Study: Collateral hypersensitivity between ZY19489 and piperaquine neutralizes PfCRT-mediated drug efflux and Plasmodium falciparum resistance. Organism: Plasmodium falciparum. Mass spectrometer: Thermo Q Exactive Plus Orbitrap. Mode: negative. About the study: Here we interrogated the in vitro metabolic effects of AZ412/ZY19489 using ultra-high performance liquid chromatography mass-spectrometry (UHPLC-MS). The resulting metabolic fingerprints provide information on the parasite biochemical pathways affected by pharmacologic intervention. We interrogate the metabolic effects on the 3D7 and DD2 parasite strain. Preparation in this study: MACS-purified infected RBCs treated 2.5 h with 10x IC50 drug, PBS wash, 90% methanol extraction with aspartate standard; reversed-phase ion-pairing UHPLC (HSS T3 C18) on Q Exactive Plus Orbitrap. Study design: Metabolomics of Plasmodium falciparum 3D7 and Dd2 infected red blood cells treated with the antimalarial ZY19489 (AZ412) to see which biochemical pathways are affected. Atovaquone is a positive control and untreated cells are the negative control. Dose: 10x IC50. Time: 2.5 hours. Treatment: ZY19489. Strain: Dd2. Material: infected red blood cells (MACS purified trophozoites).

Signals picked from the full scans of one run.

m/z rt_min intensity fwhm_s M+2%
350.174 19.88 1.1e5 4 -
443.386 19.88 9.8e4 4 -
356.318 19.88 9.3e4 5 -
664.492 19.88 9.2e4 2 -
640.528 19.88 8.0e4 4 -
311.206 19.88 7.6e4 5 -
384.195 19.88 7.0e4 4 -
403.274 19.89 4.9e5 5 29
265.181 19.89 4.2e5 5 -
365.245 19.89 4.0e5 52 -
372.276 19.89 2.8e5 5 -
425.339 19.89 2.7e5 17 -
346.203 19.89 2.6e5 7 -
515.368 19.89 2.5e5 7 -
543.363 19.89 2.5e5 5 -
662.585 19.89 2.0e5 5 -
329.209 19.89 1.5e5 5 -
542.367 19.89 1.3e5 4 -
514.372 19.89 1.2e5 7 -
463.338 19.89 1.1e5 3 -
627.533 19.89 9.1e4 2 -
460.324 19.89 9.0e4 2 -
251.166 19.89 9.0e4 9 -
376.246 19.89 8.7e4 3 -
377.258 19.89 8.3e4 6 -
398.292 19.89 7.0e4 3 -
349.227 19.90 6.5e5 6 33
421.272 19.90 4.7e5 7 -
373.271 19.90 4.6e5 7 -
486.305 19.90 2.0e5 5 -
413.274 19.90 9.0e4 6 -
478.300 19.90 8.9e4 2 -
277.192 19.90 8.5e4 11 -
424.355 19.90 6.8e4 5 -
487.301 19.91 3.5e5 5 -
313.250 19.92 6.7e5 6 -
263.213 19.92 3.6e5 5 -
579.473 19.92 1.0e5 3 -
314.234 19.93 4.0e5 7 26
557.491 19.93 3.0e5 4 -
290.190 19.93 7.8e4 3 -
417.253 19.93 6.7e4 5 -
485.397 19.94 4.5e5 3 -
422.339 19.94 2.0e5 6 -
544.434 19.94 1.9e5 4 -
540.402 19.94 1.5e5 5 -
531.402 19.94 1.5e5 5 -
342.265 19.94 1.4e5 7 -
553.423 19.94 1.4e5 6 -
494.397 19.94 1.3e5 5 -
554.418 19.94 1.3e5 3 -
258.208 19.94 9.3e4 5 -
499.412 19.94 9.0e4 5 -
407.204 19.94 8.7e4 3 -
551.407 19.94 8.5e4 3 -
530.418 19.94 8.4e4 3 -
495.381 19.94 7.6e4 4 -
415.238 19.94 7.4e4 6 -
545.380 19.94 7.1e4 5 -
512.407 19.95 6.4e5 3 -
312.180 19.95 6.4e5 6 -
513.391 19.95 6.4e5 6 -
503.407 19.95 5.1e5 3 -
483.342 19.95 4.1e5 4 -
511.376 19.95 3.8e5 4 -
390.266 19.95 3.4e5 9 -
410.256 19.95 3.4e5 39 -
350.217 19.95 3.3e5 5 -
365.281 19.95 3.1e5 7 -
317.201 19.95 3.0e5 5 -
514.423 19.95 2.9e5 4 -
525.391 19.95 2.8e5 5 -
291.198 19.95 2.7e5 5 -
334.209 19.95 2.6e5 5 -
581.418 19.95 2.0e5 4 -
596.465 19.95 2.0e5 5 -
501.392 19.95 2.0e5 5 -
386.211 19.95 1.9e5 7 -
515.407 19.95 1.9e5 6 -
326.165 19.95 1.8e5 5 -
584.465 19.95 1.8e5 4 -
349.221 19.95 1.7e5 6 -
499.376 19.95 1.7e5 5 -
459.345 19.95 1.5e5 5 -
582.450 19.95 1.5e5 4 -
389.303 19.95 1.5e5 5 -
583.434 19.95 1.5e5 5 -
364.194 19.95 1.4e5 4 -
542.418 19.95 1.2e5 3 -
540.439 19.95 1.2e5 5 -
381.125 19.95 1.1e5 5 -
598.445 19.95 1.1e5 3 -
363.197 19.95 1.1e5 4 -
600.460 19.95 1.1e5 3 -
319.198 19.95 1.1e5 3 -
556.434 19.95 9.9e4 5 -
443.350 19.95 8.7e4 15 -
481.365 19.95 8.4e4 3 -
319.216 19.95 8.2e4 5 -
403.282 19.95 8.2e4 3 -
580.434 19.95 7.9e4 3 -
408.200 19.95 7.8e4 3 -
594.449 19.95 7.7e4 3 -
510.392 19.95 7.7e4 4 -
264.161 19.95 7.7e4 13 -
454.301 19.95 7.2e4 3 -
509.397 19.95 7.2e4 5 -
570.449 19.95 7.2e4 3 -
480.381 19.95 7.1e4 3 -
309.183 19.95 6.8e4 2 -
401.258 19.96 5.0e5 6 29
644.382 19.96 4.7e5 5 -
426.323 19.96 2.0e5 5 -
529.386 19.96 1.4e5 5 -
402.261 19.96 9.5e4 5 -
568.433 19.96 9.3e4 5 -
579.403 19.96 8.8e4 2 -
562.452 19.96 8.8e4 3 -
404.266 19.96 8.5e4 6 -
429.253 19.96 7.6e4 3 -
528.402 19.96 7.5e4 3 -
624.460 19.97 1.0e5 3 -
510.428 19.97 6.8e4 2 -
471.381 19.98 3.1e5 6 -
586.481 19.98 1.2e5 5 -
428.277 19.98 1.1e5 7 -
919.232 19.98 1.1e5 5 -
471.362 19.98 1.0e5 4 -
539.407 19.98 9.7e4 6 -
400.319 19.98 8.3e4 5 -
394.308 19.98 7.8e4 5 -
449.174 19.98 7.3e4 3 -
401.266 19.98 7.1e4 10 -
524.416 19.98 7.1e4 8 -
260.166 19.98 7.0e4 5 -
279.244 19.99 5.7e5 5 -
487.412 19.99 4.8e5 3 -
324.255 19.99 2.8e5 7 -
280.211 19.99 2.5e5 7 -
483.381 19.99 1.7e5 6 -
426.251 19.99 1.6e5 6 -
321.255 19.99 1.2e5 20 -
307.156 19.99 9.0e4 5 -
421.249 19.99 6.8e4 6 -
398.311 19.99 6.8e4 6 -
567.439 20.00 1.5e5 7 -
350.175 20.00 8.0e4 5 -
402.206 20.00 6.9e4 5 -
565.423 20.00 5.2e5 7 -
302.234 20.00 2.4e5 5 -
368.292 20.00 8.3e4 4 -
263.166 20.01 6.0e5 5 -
428.314 20.01 2.2e5 6 -
451.355 20.01 1.9e5 7 -
385.234 20.01 8.1e4 4 -
377.259 20.01 7.6e4 4 -
341.281 20.01 7.2e4 3 -
292.205 20.02 3.2e5 5 -
616.363 20.02 2.0e5 5 -
431.313 20.02 9.7e4 12 -
467.277 20.02 9.6e4 32 -
294.202 20.02 9.5e4 3 -
455.277 20.02 9.2e4 9 -
483.308 20.02 7.8e4 19 -
387.237 20.02 7.6e4 3 -
402.286 20.02 6.9e4 9 -
311.198 20.02 6.9e4 7 -
285.219 20.03 4.1e5 5 -
421.156 20.03 3.9e5 4 37
345.240 20.03 3.7e5 5 -
308.224 20.03 3.5e5 12 -
369.313 20.03 2.5e5 7 -
523.412 20.03 2.1e5 11 -
388.233 20.03 1.6e5 6 -
475.355 20.03 1.6e5 6 -
271.192 20.03 1.3e5 4 -
309.255 20.03 1.2e5 8 -
321.196 20.03 1.1e5 4 -
407.269 20.03 8.3e4 5 -
404.222 20.03 7.6e4 5 -
489.298 20.03 7.4e4 5 -
561.392 20.03 7.1e4 2 -
476.302 20.03 6.9e4 8 -
431.185 20.04 3.1e5 5 -
414.229 20.04 1.1e5 5 -
288.197 20.04 7.5e4 3 -
418.292 20.04 7.1e4 7 -
337.214 20.04 7.0e4 5 -
283.192 20.05 9.6e4 15 -
496.413 20.05 9.2e4 15 -
411.360 20.05 7.9e4 11 -
407.250 20.05 6.8e4 5 -
308.200 20.06 6.8e5 5 37
318.208 20.06 2.5e5 13 -
336.196 20.06 1.5e5 6 -
700.989 20.06 1.0e5 3 -
413.232 20.06 8.8e4 4 -
267.161 20.06 8.5e4 3 -
386.235 20.06 8.2e4 3 -
423.251 20.06 7.5e4 13 -
377.295 20.06 6.9e4 7 -
433.321 20.06 6.8e4 5 -
397.272 20.07 4.4e5 16 -
479.386 20.07 4.4e5 6 -
357.196 20.07 3.5e5 5 33
474.371 20.07 9.2e4 4 -
400.250 20.07 7.9e4 5 -
425.259 20.07 7.2e4 3 -
318.229 20.07 7.1e4 3 -
392.245 20.08 5.5e5 9 -
372.232 20.08 5.4e5 7 31
365.318 20.08 1.8e5 5 -
414.261 20.08 1.0e5 5 -
384.215 20.08 6.9e4 3 -
330.208 20.09 3.2e5 6 -
383.329 20.09 2.7e5 5 -
413.339 20.09 8.9e4 19 -
447.324 20.09 7.4e4 3 -
424.308 20.09 6.9e4 10 -
341.318 20.10 6.2e5 13 -
403.274 20.10 3.3e5 8 -
379.261 20.10 2.8e5 34 -
252.197 20.10 2.8e5 26 -
439.282 20.10 1.9e5 33 -
441.253 20.10 1.1e5 6 -
388.247 20.10 1.1e5 7 -
387.324 20.10 9.0e4 11 -
405.271 20.10 8.8e4 6 -
426.287 20.10 7.2e4 10 -
355.261 20.11 5.5e5 10 -
359.256 20.11 5.0e5 7 17
437.303 20.11 3.4e5 52 -
295.239 20.11 1.8e5 10 -
403.261 20.11 1.6e5 16 -
477.298 20.11 1.2e5 65 -
375.243 20.11 1.2e5 19 -
307.203 20.11 1.0e5 11 -
331.233 20.11 8.8e4 6 -
394.279 20.11 7.9e4 10 -
353.318 20.11 7.6e4 11 -
430.293 20.11 7.4e4 7 -
472.413 20.11 7.4e4 6 -
410.275 20.11 7.1e4 16 -
431.401 20.11 6.8e4 2 -
415.238 20.11 6.8e4 5 -
497.324 20.11 6.7e4 13 -
288.218 20.12 3.4e5 6 -
385.308 20.12 2.4e5 9 -
283.240 20.13 4.0e5 6 -
370.261 20.13 3.8e5 21 -
344.224 20.13 2.2e5 12 -
356.281 20.13 1.6e5 7 -
525.428 20.13 1.6e5 17 -
422.340 20.13 1.4e5 7 -
441.407 20.13 1.2e5 10 -
298.239 20.13 8.9e4 5 -
367.297 20.13 8.7e4 44 -
430.301 20.13 8.1e4 9 -
405.240 20.13 7.7e4 33 -
385.227 20.13 7.6e4 5 -
442.255 20.13 7.5e4 7 -
405.313 20.13 6.7e4 4 -
297.219 20.14 6.0e5 8 -
359.212 20.14 2.9e5 6 -
429.326 20.14 1.8e5 6 -
327.218 20.14 1.1e5 5 -
464.322 20.15 1.1e5 9 -
393.349 20.15 1.1e5 6 -
361.208 20.15 9.2e4 4 -
331.240 20.15 7.9e4 5 -
919.232 20.16 2.5e5 6 -
319.216 20.16 2.2e5 6 -
484.376 20.16 2.2e5 6 -
391.261 20.16 2.0e5 49 -
250.182 20.16 1.9e5 16 -
429.334 20.16 1.9e5 15 -
386.292 20.16 1.7e5 6 -
293.196 20.16 1.2e5 5 -
449.175 20.16 1.2e5 4 -
398.275 20.16 1.1e5 13 -
390.262 20.16 1.1e5 4 -
405.290 20.16 8.3e4 5 -
267.216 20.16 8.3e4 10 -
440.358 20.16 7.1e4 4 -
335.271 20.17 4.0e5 14 -
398.211 20.17 4.0e5 5 35
422.256 20.17 2.9e5 6 -
470.397 20.17 2.8e5 6 -
459.203 20.17 1.2e5 5 -
345.219 20.17 7.2e4 17 -
408.276 20.18 4.6e5 7 -
440.322 20.18 7.3e4 10 -
302.234 20.19 5.4e5 5 -
527.434 20.19 3.2e5 3 -
250.145 20.19 3.2e5 9 -
441.298 20.19 2.7e5 10 -
299.206 20.19 1.8e5 7 -
397.230 20.19 1.3e5 5 -
333.196 20.19 1.2e5 5 -
326.209 20.19 1.1e5 3 -
386.275 20.19 1.1e5 9 -
396.234 20.19 1.1e5 3 -
293.143 20.19 1.0e5 4 -
527.444 20.19 9.8e4 10 -
490.366 20.19 9.4e4 3 -
457.329 20.19 7.8e4 9 -
410.303 20.19 7.6e4 13 -
448.272 20.19 7.5e4 18 -
494.397 20.19 7.1e4 2 -
357.240 20.20 6.0e5 6 -
426.877 20.20 5.7e5 5 -
486.899 20.20 4.1e5 5 -
432.868 20.20 3.5e5 5 -
492.890 20.20 2.7e5 5 -
334.180 20.20 2.5e5 6 -
464.851 20.20 2.1e5 5 -
418.293 20.20 1.9e5 5 -
466.848 20.20 1.9e5 5 -
451.282 20.20 1.9e5 45 -
318.905 20.20 1.8e5 5 -
417.276 20.20 1.5e5 48 -
316.908 20.20 1.4e5 5 -
468.845 20.20 1.1e5 3 -
371.234 20.20 1.1e5 4 -
320.902 20.20 1.0e5 3 -
462.854 20.20 9.7e4 3 -
345.282 20.20 9.6e4 25 -
474.880 20.20 8.7e4 2 -
329.223 20.20 8.4e4 3 -
473.396 20.20 8.1e4 6 -
434.866 20.20 8.1e4 3 -
336.177 20.20 7.8e4 5 -
305.049 20.20 6.7e4 14 -
266.213 20.21 3.8e5 17 -
402.266 20.21 2.4e5 9 -
406.261 20.21 2.1e5 36 28
492.407 20.21 1.8e5 15 -
497.397 20.21 1.2e5 11 -
548.444 20.21 1.1e5 3 -
255.197 20.21 9.9e4 15 -
493.402 20.21 9.3e4 19 -
346.240 20.21 9.2e4 4 -
445.308 20.21 7.5e4 18 -
407.329 20.21 7.2e4 17 -
542.454 20.21 6.9e4 10 -
441.370 20.22 2.1e5 6 -
635.549 20.22 2.1e5 5 -
390.249 20.22 1.8e5 5 -
440.258 20.22 1.8e5 16 -
364.261 20.22 1.6e5 6 -
276.054 20.22 8.9e4 21 -
389.252 20.22 8.5e4 3 -
422.311 20.22 6.7e4 6 -
477.353 20.22 4.3e5 6 -
354.266 20.22 4.3e5 7 -
476.357 20.22 2.0e5 6 -
306.046 20.22 9.0e4 28 -
427.282 20.23 6.0e5 11 -
337.287 20.23 3.1e5 6 -
515.332 20.23 2.5e5 5 -
433.346 20.23 2.2e5 7 -
254.249 20.23 1.4e5 6 -
514.336 20.23 1.1e5 4 -
311.198 20.23 6.8e4 4 -
262.182 20.24 6.1e5 6 -
265.181 20.24 4.7e5 5 -
298.158 20.24 7.9e4 3 -
264.164 20.25 1.9e5 4 -
373.263 20.25 1.8e5 6 -
385.227 20.25 6.8e4 4 -
654.544 20.26 5.1e5 5 -
491.314 20.26 1.1e5 57 -
692.523 20.26 9.0e4 3 -
391.297 20.26 8.5e4 22 -
328.250 20.27 4.5e5 6 -
439.355 20.27 4.4e5 6 -
509.360 20.27 2.9e5 5 -
376.250 20.27 2.5e5 14 -
425.259 20.27 2.2e5 9 30
565.423 20.27 2.1e5 4 -
371.248 20.27 2.0e5 7 -
315.229 20.27 1.9e5 6 -
567.439 20.27 1.7e5 6 -
447.287 20.27 1.5e5 53 -
320.308 20.27 1.4e5 5 -
257.176 20.27 1.2e5 5 -
513.391 20.27 1.2e5 5 -
333.232 20.27 1.1e5 8 -
427.274 20.27 1.1e5 6 -
313.079 20.27 1.1e5 3 -
566.480 20.27 1.0e5 4 -
304.169 20.27 9.9e4 4 -
345.203 20.27 9.2e4 3 -
375.251 20.27 9.0e4 5 -
471.264 20.27 8.8e4 22 -
447.336 20.27 8.0e4 3 -
380.329 20.27 7.9e4 4 -
337.323 20.27 7.6e4 9 -
473.303 20.27 6.9e4 10 -
451.319 20.28 3.4e5 21 -
